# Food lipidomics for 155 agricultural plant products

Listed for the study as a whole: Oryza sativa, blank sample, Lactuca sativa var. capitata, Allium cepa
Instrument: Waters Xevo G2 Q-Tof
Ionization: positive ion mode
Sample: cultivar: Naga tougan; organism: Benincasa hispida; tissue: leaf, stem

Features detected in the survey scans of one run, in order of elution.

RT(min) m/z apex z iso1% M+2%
0.78 170.130 6.4e2 - - -
0.79 218.158 1.3e3 - - -
0.80 288.289 7.0e2 - - -
0.80 197.005 5.1e2 - - -
0.80 190.950 5.1e2 - - -
0.80 181.124 5.0e2 - - -
0.80 144.980 4.9e2 - - -
0.80 153.089 3.9e2 - - -
0.81 203.031 3.5e2 - - -
0.84 197.000 6.5e2 - - -
0.84 343.221 3.7e2 - - -
0.84 228.064 3.6e2 - - -
0.85 155.973 5.3e2 - - -
0.86 190.960 6.9e2 - - -
0.86 163.041 3.5e2 - - -
0.88 292.204 3.6e2 - - -
0.88 144.985 3.4e2 - - -
0.89 324.238 1.5e3 - - -
0.89 181.122 6.9e2 - - -
0.89 146.977 3.7e2 - - -
0.89 129.106 3.6e2 - - -
0.90 118.084 6.3e2 - - -
0.91 190.955 4.6e2 - - -
0.91 315.195 3.2e2 - - -
0.92 185.154 3.4e2 - - -
0.92 301.219 3.3e2 - - -
0.92 197.003 4.3e2 - - -
0.92 169.135 4.1e2 - - -
0.93 365.085 5.0e2 - - -
0.93 227.160 7.2e2 - - -
0.93 309.205 4.6e2 - - -
0.93 276.200 4.6e2 - - -
0.94 291.197 5.5e2 - - -
0.94 153.127 3.6e2 - - -
0.96 220.171 3.7e2 - - -
0.96 324.229 8.9e2 1 22 -
0.96 227.167 6.8e2 - - -
0.97 144.980 5.6e2 - - -
0.97 181.056 3.3e2 - - -
0.97 149.935 9.1e2 - - -
0.97 276.203 8.5e2 - - -
0.97 436.306 6.2e2 - - -
0.97 258.118 5.1e2 - - -
0.98 301.211 3.2e2 - - -
0.99 435.303 8.0e2 - - -
0.99 324.235 6.1e2 - - -
0.99 181.045 4.1e2 - - -
0.99 114.090 3.2e2 - - -
0.99 199.167 3.2e2 - - -
1.00 435.293 1.3e3 - - -
1.00 317.199 4.4e2 - - -
1.00 181.121 4.1e2 - - -
1.01 221.118 1.4e3 - - -
1.01 171.147 9.3e2 - - -
1.01 149.024 5.0e2 - - -
1.01 188.958 7.4e2 - - -
1.03 365.085 6.0e2 - - -
1.03 317.191 3.6e2 - - -
1.03 258.120 3.4e2 - - -
1.03 144.977 6.2e2 - - -
1.04 169.132 4.7e2 - - -
1.04 129.103 3.4e2 - - -
1.04 182.986 3.9e2 - - -
1.05 147.930 8.4e2 - - -
1.06 294.206 1.5e3 - - -
1.06 227.201 3.4e2 - - -
1.07 435.291 3.8e2 - - -
1.07 291.189 3.5e2 - - -
1.08 277.176 6.0e2 - - -
1.09 171.150 9.2e2 - - -
1.09 188.961 7.2e2 - - -
1.09 199.170 4.8e2 - - -
1.09 149.930 1.3e3 - - -
1.10 144.983 3.9e2 - - -
1.10 147.933 1.0e3 - - -
1.11 149.021 3.5e2 - - -
1.11 288.252 5.6e2 - - -
1.11 279.146 4.9e2 - - -
1.12 188.952 7.0e2 - - -
1.12 170.135 3.9e2 - - -
1.12 217.109 3.3e2 - - -
1.12 114.094 3.2e2 - - -
1.13 183.146 4.6e2 - - -
1.14 213.184 3.8e2 - - -
1.15 288.258 5.2e2 1 27 -
1.15 219.175 4.5e2 - - -
1.15 181.049 4.5e2 - - -
1.16 190.959 7.4e2 - - -
1.16 276.211 4.8e2 - - -
1.16 197.003 4.7e2 - - -
1.16 391.285 3.6e2 - - -
1.16 147.931 1.1e3 - - -
1.16 149.023 4.4e2 - - -
1.17 171.143 8.5e2 - - -
1.18 149.929 9.6e2 - - -
1.18 602.446 4.7e2 - - -
1.18 149.027 4.3e2 - - -
1.18 155.105 3.6e2 - - -
1.19 170.128 8.7e2 - - -
1.19 169.126 4.9e2 - - -
1.19 599.408 4.1e2 - - -
1.19 269.251 3.6e2 - - -
1.20 199.171 5.4e2 - - -
1.20 170.132 5.3e2 - - -
1.20 373.257 3.2e2 - - -
1.21 171.148 9.7e2 - - -
1.21 365.082 4.4e2 - - -
1.21 111.090 4.0e2 - - -
1.21 128.106 3.9e2 - - -
1.22 276.204 9.7e2 - - -
1.22 294.215 9.2e2 - - -
1.22 188.958 8.5e2 - - -
1.22 315.189 4.1e2 - - -
1.22 125.073 3.3e2 - - -
1.23 144.983 3.5e2 - - -
1.23 317.212 7.7e2 - - -
1.24 391.276 4.4e2 - - -
1.24 213.184 3.7e2 - - -
1.25 354.270 6.3e2 - - -
1.25 169.138 3.5e2 - - -
1.25 715.334 4.1e2 - - -
1.26 677.376 8.7e2 - - -
1.26 497.310 8.5e2 - - -
1.26 311.120 6.5e2 - - -
1.26 200.202 4.2e2 - - -
1.26 155.973 3.5e2 - - -
1.26 316.320 6.1e2 - - -
1.26 317.209 5.2e2 - - -
1.26 235.044 7.1e2 - - -
1.26 326.149 4.1e2 - - -
1.26 391.270 3.9e2 - - -
1.26 615.402 3.4e2 - - -
1.27 105.002 1.7e3 - - -
1.27 161.064 1.6e3 - - -
1.27 235.047 7.0e2 - - -
1.27 185.111 4.8e2 - - -
1.27 301.214 4.3e2 - - -
1.27 317.279 3.6e2 - - -
1.28 678.384 5.0e2 - - -
1.28 708.417 3.9e2 - - -
1.28 183.146 3.2e2 - - -
1.28 331.109 3.2e2 - - -
1.28 294.211 7.1e2 - - -
1.28 515.315 4.3e2 - - -
1.28 601.430 3.7e2 - - -
1.29 267.175 7.0e2 - - -
1.29 171.151 6.6e2 - - -
1.29 659.365 5.4e2 - - -
1.29 340.167 4.9e2 - - -
1.29 207.162 3.4e2 - - -
1.29 105.000 1.3e3 - - -
1.29 700.357 1.1e3 - - -
1.29 199.174 3.3e2 - - -
1.29 190.959 9.2e2 - - -
1.30 128.109 7.6e2 - - -
1.30 354.271 3.3e2 - - -
1.30 205.087 1.5e3 - - -
1.30 497.321 7.2e2 - - -
1.30 209.081 6.1e2 - - -
1.30 317.294 4.7e2 - - -
1.31 497.307 7.2e2 1 36 -
1.31 111.092 5.4e2 - - -
1.31 383.265 5.1e2 - - -
1.32 519.331 1.5e3 - - -
1.32 181.040 3.5e2 - - -
1.32 293.200 5.4e2 - - -
1.32 227.198 4.9e2 - - -
1.32 365.088 4.5e2 - - -
1.33 476.281 5.3e2 - - -
1.33 235.042 4.8e2 - - -
1.34 888.518 5.4e2 - - -
1.34 618.428 5.2e2 - - -
1.34 601.422 5.5e2 - - -
1.34 267.173 4.7e2 - - -
1.35 317.285 5.3e2 - - -
1.35 383.257 4.5e2 - - -
1.35 199.133 3.3e2 - - -
1.35 149.933 7.4e2 - - -
1.35 213.185 3.2e2 - - -
1.36 476.271 8.3e2 - - -
1.36 196.998 4.2e2 - - -
1.37 139.047 5.7e2 - - -
1.37 316.320 5.3e2 - - -
1.37 293.201 5.0e2 - - -
1.38 694.388 8.7e2 - - -
1.38 170.130 8.1e2 - - -
1.39 213.181 6.7e2 - - -
1.39 476.282 5.0e2 - - -
1.39 601.438 4.8e2 - - -
1.39 111.095 3.4e2 - - -
1.40 227.200 4.1e2 - - -
1.40 155.973 3.6e2 - - -
1.40 293.207 4.4e2 - - -
1.41 213.153 3.7e2 - - -
1.41 170.134 3.4e2 - - -
1.41 602.440 4.4e2 - - -
1.42 147.931 1.1e3 - - -
1.42 199.169 9.6e2 - - -
1.42 171.150 6.8e2 - - -
1.42 316.281 6.4e2 - - -
